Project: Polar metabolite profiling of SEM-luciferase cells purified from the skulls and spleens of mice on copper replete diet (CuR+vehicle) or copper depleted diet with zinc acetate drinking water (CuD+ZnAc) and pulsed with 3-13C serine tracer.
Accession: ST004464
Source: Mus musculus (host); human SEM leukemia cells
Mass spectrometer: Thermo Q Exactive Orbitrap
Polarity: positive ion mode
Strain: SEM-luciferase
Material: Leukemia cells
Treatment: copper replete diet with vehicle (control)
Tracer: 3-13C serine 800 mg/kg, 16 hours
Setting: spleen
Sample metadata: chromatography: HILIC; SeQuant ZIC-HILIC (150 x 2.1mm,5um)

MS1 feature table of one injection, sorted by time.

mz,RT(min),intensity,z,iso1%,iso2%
205.080,8.40,1.7e5,-,-,-
125.983,8.40,1.2e5,-,-,-
293.075,8.42,6.4e5,-,-,-
347.042,8.42,5.6e5,-,-,-
258.047,8.42,4.5e5,-,-,-
224.055,8.42,3.1e5,-,-,-
178.122,8.42,3.0e5,-,-,-
157.060,8.42,2.6e5,-,-,-
412.090,8.42,2.5e5,-,-,-
115.050,8.42,2.2e5,-,-,-
138.054,8.42,2.2e5,-,-,-
136.021,8.42,2.0e5,-,-,-
150.026,8.42,1.4e5,-,-,-
361.156,8.42,1.4e5,-,-,-
193.053,8.42,1.3e5,-,-,-
104.070,8.44,7.9e5,-,-,-
263.079,8.44,4.3e5,-,-,-
176.055,8.44,2.1e5,-,-,-
227.180,8.44,1.8e5,-,-,-
96.044,8.44,1.7e5,-,-,-
217.063,8.44,1.3e5,-,-,-
74.023,8.46,3.8e5,-,-,-
493.081,8.46,2.3e5,-,-,-
294.072,8.48,4.6e5,-,-,-
433.070,8.48,4.4e5,-,-,-
270.046,8.48,4.0e5,-,-,-
190.070,8.48,3.6e5,-,-,-
345.026,8.48,3.3e5,-,-,-
321.065,8.48,2.6e5,-,-,-
211.069,8.48,2.1e5,-,-,-
459.048,8.48,2.1e5,-,-,-
284.070,8.48,2.0e5,-,-,-
120.044,8.48,1.7e5,-,-,-
209.152,8.48,1.6e5,-,-,-
296.962,8.48,1.3e5,-,-,-
537.007,8.50,8.5e5,-,-,-
228.087,8.50,7.1e5,-,-,-
290.077,8.50,6.8e5,-,-,-
434.052,8.50,6.7e5,-,-,-
348.073,8.50,5.2e5,-,-,-
301.041,8.50,4.6e5,-,-,-
299.061,8.50,4.3e5,-,-,-
191.065,8.50,4.2e5,-,-,-
415.062,8.50,4.0e5,-,-,-
363.036,8.50,3.1e5,-,-,-
86.060,8.50,2.6e5,-,-,-
170.117,8.50,2.2e5,-,-,-
204.132,8.50,2.2e5,-,-,-
340.071,8.50,2.1e5,-,-,-
329.034,8.50,2.1e5,-,-,-
477.053,8.50,1.6e5,-,-,-
308.086,8.51,3.4e5,-,-,-
419.088,8.51,2.5e5,-,-,-
415.038,8.51,1.8e5,-,-,-
261.053,8.51,1.7e5,-,-,-
168.065,8.51,1.4e5,-,-,-
139.119,8.51,1.4e5,-,-,-
155.042,8.53,6.4e5,-,-,-
104.078,8.53,4.7e5,-,-,-
371.023,8.53,3.9e5,-,-,-
553.039,8.53,2.2e5,-,-,-
228.228,8.53,1.5e5,-,-,-
106.111,8.55,4.2e5,-,-,-
375.072,8.55,3.9e5,-,-,-
109.076,8.55,3.1e5,-,-,-
280.082,8.55,2.2e5,-,-,-
410.014,8.55,2.0e5,-,-,-
522.060,8.57,8.8e5,-,-,-
440.056,8.57,8.1e5,-,-,-
104.135,8.57,4.1e5,-,-,-
507.081,8.57,3.4e5,-,-,-
358.055,8.57,3.2e5,-,-,-
472.100,8.57,3.1e5,-,-,-
87.091,8.57,2.2e5,-,-,-
273.067,8.59,5.0e5,-,-,-
318.054,8.59,4.3e5,-,-,-
168.043,8.59,3.8e5,-,-,-
244.159,8.59,2.8e5,-,-,-
425.021,8.59,2.2e5,-,-,-
708.455,8.61,3.8e5,-,-,-
172.060,8.61,3.7e5,-,-,-
169.985,8.61,2.9e5,-,-,-
170.042,8.61,2.8e5,-,-,-
493.044,8.61,2.5e5,-,-,-
272.164,8.61,2.3e5,-,-,-
601.992,8.61,1.7e5,-,-,-
130.045,8.63,8.6e5,-,-,-
513.048,8.63,5.7e5,-,-,-
227.099,8.63,3.7e5,-,-,-
482.375,8.63,3.4e5,-,-,-
319.066,8.63,3.2e5,-,-,-
89.054,8.63,2.9e5,-,-,-
75.031,8.63,2.2e5,-,-,-
211.054,8.63,2.2e5,-,-,-
490.513,8.63,2.0e5,-,-,-
192.023,8.65,8.4e5,-,-,-
484.072,8.65,5.5e5,-,-,-
647.112,8.65,4.7e5,-,-,-
94.045,8.65,4.1e5,-,-,-
629.092,8.65,4.0e5,-,-,-
